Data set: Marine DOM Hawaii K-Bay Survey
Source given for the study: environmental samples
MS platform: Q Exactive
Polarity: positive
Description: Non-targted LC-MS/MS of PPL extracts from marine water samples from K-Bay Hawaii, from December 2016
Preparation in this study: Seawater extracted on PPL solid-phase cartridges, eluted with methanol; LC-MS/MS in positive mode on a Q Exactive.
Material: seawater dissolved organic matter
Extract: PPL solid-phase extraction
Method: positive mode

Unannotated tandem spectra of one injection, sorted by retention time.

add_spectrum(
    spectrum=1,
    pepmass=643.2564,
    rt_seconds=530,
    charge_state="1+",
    ions=[
    (195.063, 346),
    (213.073, 118),
    (281.099, 556),
    (282.103, 72),
    (299.109, 156),
    (367.136, 334),
    (368.140, 63),
    (385.147, 155),
    (453.173, 144),
    (454.174, 39),
    (471.184, 85),
    (539.209, 90),
    (557.221, 74),
    (643.257, 999)
]
)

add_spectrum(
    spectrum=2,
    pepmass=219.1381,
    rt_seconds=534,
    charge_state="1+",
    ions=[
    (105.070, 29),
    (107.086, 19),
    (109.065, 23),
    (119.086, 19),
    (131.085, 26),
    (135.080, 23),
    (145.101, 26),
    (163.075, 131),
    (164.079, 20),
    (173.132, 37),
    (177.128, 30),
    (201.127, 22),
    (205.123, 37),
    (219.138, 999)
]
)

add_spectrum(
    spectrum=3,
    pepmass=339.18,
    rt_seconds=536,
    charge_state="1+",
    ions=[
    (84.081, 312),
    (95.086, 30),
    (105.034, 40),
    (105.070, 35),
    (130.086, 999),
    (149.023, 695),
    (177.055, 200),
    (257.060, 35),
    (299.123, 37),
    (309.127, 34),
    (322.252, 159),
    (323.144, 28),
    (324.150, 131),
    (325.154, 32)
]
)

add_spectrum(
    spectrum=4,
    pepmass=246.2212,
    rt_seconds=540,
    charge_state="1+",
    ions=[
    (124.087, 408),
    (145.101, 11),
    (148.087, 16),
    (159.081, 11),
    (159.117, 17),
    (163.112, 11),
    (165.113, 10),
    (173.096, 14),
    (173.133, 9),
    (187.111, 25),
    (201.127, 12),
    (229.122, 28),
    (229.159, 12),
    (246.222, 999)
]
)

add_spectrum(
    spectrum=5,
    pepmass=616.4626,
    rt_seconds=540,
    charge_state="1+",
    ions=[
    (97.065, 16),
    (99.080, 49),
    (101.096, 28),
    (115.075, 146),
    (117.091, 999),
    (118.094, 61),
    (140.068, 13),
    (175.133, 438),
    (176.136, 43),
    (233.175, 146),
    (234.179, 18),
    (291.216, 40),
    (447.346, 71),
    (448.351, 13)
]
)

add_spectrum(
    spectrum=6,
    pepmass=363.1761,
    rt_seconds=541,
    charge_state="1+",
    ions=[
    (90.977, 242),
    (109.101, 184),
    (116.071, 245),
    (121.101, 181),
    (131.086, 192),
    (133.101, 152),
    (135.080, 145),
    (149.023, 215),
    (157.101, 169),
    (158.964, 149),
    (185.081, 145),
    (307.115, 168),
    (347.186, 175),
    (363.177, 999)
]
)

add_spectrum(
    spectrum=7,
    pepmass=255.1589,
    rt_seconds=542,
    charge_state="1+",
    ions=[
    (83.086, 132),
    (109.101, 82),
    (111.080, 261),
    (125.023, 171),
    (139.075, 535),
    (143.034, 87),
    (153.091, 105),
    (181.086, 602),
    (182.089, 84),
    (195.138, 387),
    (196.141, 81),
    (199.096, 999),
    (200.100, 144),
    (255.159, 199)
]
)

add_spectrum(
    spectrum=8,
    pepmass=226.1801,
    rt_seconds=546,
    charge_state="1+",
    ions=[
    (81.070, 271),
    (83.086, 273),
    (90.977, 210),
    (93.070, 130),
    (95.086, 248),
    (97.101, 189),
    (100.112, 390),
    (107.086, 231),
    (121.101, 206),
    (163.148, 358),
    (180.175, 735),
    (181.159, 122),
    (181.178, 130),
    (226.180, 999)
]
)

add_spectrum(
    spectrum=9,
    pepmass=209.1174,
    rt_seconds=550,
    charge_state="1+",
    ions=[
    (83.049, 208),
    (84.960, 201),
    (93.070, 158),
    (107.086, 180),
    (111.044, 387),
    (125.060, 220),
    (125.096, 175),
    (150.066, 160),
    (153.055, 261),
    (153.091, 857),
    (168.077, 177),
    (181.122, 275),
    (191.107, 265),
    (209.120, 999)
]
)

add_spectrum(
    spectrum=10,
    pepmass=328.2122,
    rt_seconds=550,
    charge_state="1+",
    ions=[
    (98.984, 650),
    (139.039, 654),
    (140.043, 53),
    (149.096, 107),
    (174.992, 60),
    (181.050, 999),
    (182.053, 104),
    (199.060, 911),
    (200.063, 112),
    (209.117, 307),
    (210.121, 52),
    (237.112, 83),
    (310.252, 159),
    (328.208, 79)
]
)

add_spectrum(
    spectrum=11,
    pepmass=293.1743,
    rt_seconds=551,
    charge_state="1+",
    ions=[
    (111.044, 89),
    (149.096, 54),
    (153.055, 171),
    (163.112, 62),
    (181.050, 312),
    (191.107, 246),
    (195.102, 65),
    (209.117, 799),
    (210.121, 127),
    (219.102, 129),
    (237.112, 999),
    (238.116, 168),
    (265.180, 65),
    (293.174, 123)
]
)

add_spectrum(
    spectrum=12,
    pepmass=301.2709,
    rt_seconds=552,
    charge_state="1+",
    ions=[
    (81.070, 15),
    (95.086, 19),
    (102.055, 29),
    (107.085, 12),
    (109.101, 15),
    (113.060, 408),
    (114.063, 40),
    (119.085, 11),
    (121.101, 11),
    (215.143, 14),
    (240.232, 12),
    (283.169, 15),
    (284.237, 80),
    (301.271, 999)
]
)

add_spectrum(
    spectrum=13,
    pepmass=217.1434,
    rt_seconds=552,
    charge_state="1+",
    ions=[
    (79.055, 72),
    (81.070, 49),
    (83.086, 216),
    (93.070, 87),
    (97.101, 714),
    (98.105, 73),
    (107.086, 288),
    (125.096, 999),
    (126.099, 101),
    (135.080, 228),
    (153.091, 185),
    (157.122, 82),
    (203.128, 513),
    (204.131, 86)
]
)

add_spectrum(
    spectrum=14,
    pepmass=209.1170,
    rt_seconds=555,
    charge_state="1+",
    ions=[
    (83.049, 136),
    (97.065, 71),
    (107.049, 61),
    (109.028, 86),
    (111.044, 310),
    (125.060, 187),
    (135.044, 62),
    (149.096, 49),
    (153.055, 309),
    (163.112, 108),
    (181.122, 274),
    (182.126, 49),
    (191.107, 209),
    (209.117, 999)
]
)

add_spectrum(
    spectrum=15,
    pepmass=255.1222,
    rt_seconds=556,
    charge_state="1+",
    ions=[
    (98.984, 21),
    (109.101, 21),
    (111.044, 93),
    (125.060, 28),
    (153.055, 145),
    (163.112, 24),
    (181.050, 40),
    (181.122, 60),
    (191.107, 78),
    (209.117, 999),
    (210.121, 173),
    (237.112, 301),
    (238.116, 59),
    (255.123, 22)
]
)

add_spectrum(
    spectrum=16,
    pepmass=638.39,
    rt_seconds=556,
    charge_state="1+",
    ions=[
    (104.107, 29),
    (184.073, 32),
    (209.117, 410),
    (210.121, 49),
    (237.112, 728),
    (238.116, 110),
    (255.123, 274),
    (256.127, 40),
    (293.174, 197),
    (294.177, 40),
    (311.185, 999),
    (312.188, 219),
    (333.168, 42),
    (447.350, 25)
]
)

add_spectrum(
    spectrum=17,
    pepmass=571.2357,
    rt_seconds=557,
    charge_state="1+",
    ions=[
    (195.063, 259),
    (209.079, 182),
    (213.073, 136),
    (281.099, 242),
    (295.115, 351),
    (296.118, 54),
    (299.110, 214),
    (367.137, 47),
    (381.152, 234),
    (382.156, 57),
    (385.147, 172),
    (467.189, 130),
    (471.184, 55),
    (571.236, 999)
]
)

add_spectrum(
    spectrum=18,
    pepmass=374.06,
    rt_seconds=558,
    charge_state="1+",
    ions=[
    (81.070, 39),
    (98.984, 999),
    (107.086, 39),
    (109.065, 28),
    (121.101, 34),
    (133.101, 28),
    (174.992, 227),
    (176.989, 116),
    (251.000, 63),
    (252.997, 115),
    (311.079, 38),
    (329.005, 54),
    (333.168, 137),
    (334.173, 25)
]
)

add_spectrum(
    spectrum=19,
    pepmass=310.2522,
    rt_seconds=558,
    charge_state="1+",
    ions=[
    (111.044, 6),
    (149.096, 10),
    (153.055, 11),
    (181.049, 7),
    (181.122, 5),
    (191.107, 10),
    (209.117, 170),
    (237.112, 137),
    (255.123, 28),
    (265.180, 26),
    (266.184, 5),
    (293.175, 15),
    (310.252, 999)
]
)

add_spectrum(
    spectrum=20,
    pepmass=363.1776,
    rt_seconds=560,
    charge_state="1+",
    ions=[
    (81.070, 15),
    (90.977, 24),
    (95.085, 18),
    (107.085, 18),
    (109.101, 15),
    (121.101, 15),
    (149.024, 22),
    (175.073, 282),
    (176.076, 30),
    (233.079, 103),
    (248.102, 724),
    (249.107, 171),
    (346.253, 19),
    (363.178, 999)
]
)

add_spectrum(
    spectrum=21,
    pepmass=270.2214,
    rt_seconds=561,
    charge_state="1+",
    ions=[
    (81.070, 9),
    (95.086, 9),
    (105.070, 9),
    (109.101, 9),
    (155.070, 7),
    (169.086, 10),
    (171.104, 7),
    (179.143, 7),
    (185.119, 12),
    (197.081, 8),
    (230.248, 17),
    (253.142, 8),
    (254.248, 293),
    (270.221, 999)
]
)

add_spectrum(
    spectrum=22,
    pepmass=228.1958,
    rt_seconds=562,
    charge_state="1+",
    ions=[
    (81.070, 414),
    (83.086, 380),
    (93.070, 116),
    (95.086, 999),
    (97.101, 277),
    (109.101, 648),
    (111.080, 110),
    (119.086, 184),
    (133.101, 218),
    (147.117, 124),
    (151.148, 113),
    (175.148, 677),
    (176.152, 125),
    (193.159, 292)
]
)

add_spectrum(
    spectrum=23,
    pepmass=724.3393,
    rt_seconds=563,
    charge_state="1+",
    ions=[
    (87.044, 175),
    (147.080, 28),
    (155.070, 999),
    (156.074, 91),
    (157.102, 26),
    (173.081, 144),
    (209.117, 34),
    (237.112, 85),
    (241.107, 169),
    (259.118, 211),
    (277.126, 25),
    (337.202, 30),
    (345.155, 86),
    (431.193, 31)
]
)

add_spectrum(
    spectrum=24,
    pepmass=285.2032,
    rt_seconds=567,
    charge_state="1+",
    ions=[
    (109.029, 28),
    (268.227, 10),
    (285.203, 999)
]
)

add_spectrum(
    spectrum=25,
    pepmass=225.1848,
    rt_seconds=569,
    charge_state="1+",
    ions=[
    (81.070, 227),
    (95.049, 141),
    (95.086, 300),
    (107.086, 98),
    (109.065, 472),
    (109.101, 999),
    (110.105, 109),
    (123.080, 323),
    (123.117, 185),
    (137.096, 786),
    (138.100, 106),
    (151.112, 323),
    (189.164, 126),
    (207.175, 122)
]
)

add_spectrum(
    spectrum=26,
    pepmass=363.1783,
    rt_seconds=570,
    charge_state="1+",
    ions=[
    (90.977, 55),
    (95.086, 29),
    (109.065, 28),
    (109.101, 33),
    (119.086, 30),
    (133.101, 27),
    (137.058, 28),
    (158.964, 27),
    (249.110, 999),
    (250.113, 164),
    (265.976, 32),
    (346.253, 30),
    (347.184, 31),
    (363.178, 544)
]
)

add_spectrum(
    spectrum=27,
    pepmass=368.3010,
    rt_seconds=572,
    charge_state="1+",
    ions=[
    (89.060, 999),
    (133.086, 679),
    (134.089, 51),
    (151.097, 52),
    (177.113, 107),
    (209.117, 270),
    (237.112, 224),
    (239.149, 597),
    (240.152, 72),
    (295.154, 117),
    (350.285, 184),
    (351.218, 112),
    (351.279, 158),
    (368.296, 573)
]
)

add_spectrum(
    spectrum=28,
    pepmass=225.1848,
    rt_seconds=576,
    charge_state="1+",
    ions=[
    (81.070, 148),
    (95.049, 154),
    (95.086, 528),
    (97.065, 90),
    (109.065, 97),
    (109.101, 175),
    (113.060, 79),
    (123.081, 999),
    (123.117, 189),
    (124.084, 113),
    (149.133, 77),
    (151.112, 77),
    (189.164, 93),
    (207.174, 100)
]
)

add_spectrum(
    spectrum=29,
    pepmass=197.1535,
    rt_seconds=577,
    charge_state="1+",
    ions=[
    (81.070, 48),
    (83.049, 30),
    (83.086, 52),
    (95.086, 108),
    (97.101, 53),
    (109.065, 52),
    (109.101, 52),
    (123.080, 136),
    (124.084, 16),
    (127.075, 134),
    (128.079, 13),
    (141.091, 50),
    (151.148, 64),
    (197.154, 999)
]
)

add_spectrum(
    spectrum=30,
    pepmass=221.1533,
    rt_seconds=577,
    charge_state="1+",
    ions=[
    (85.029, 189),
    (105.070, 48),
    (119.086, 70),
    (121.101, 41),
    (133.101, 148),
    (147.117, 44),
    (151.075, 85),
    (161.097, 50),
    (161.133, 334),
    (162.136, 55),
    (175.112, 120),
    (179.143, 45),
    (203.143, 37),
    (221.154, 999)
]
)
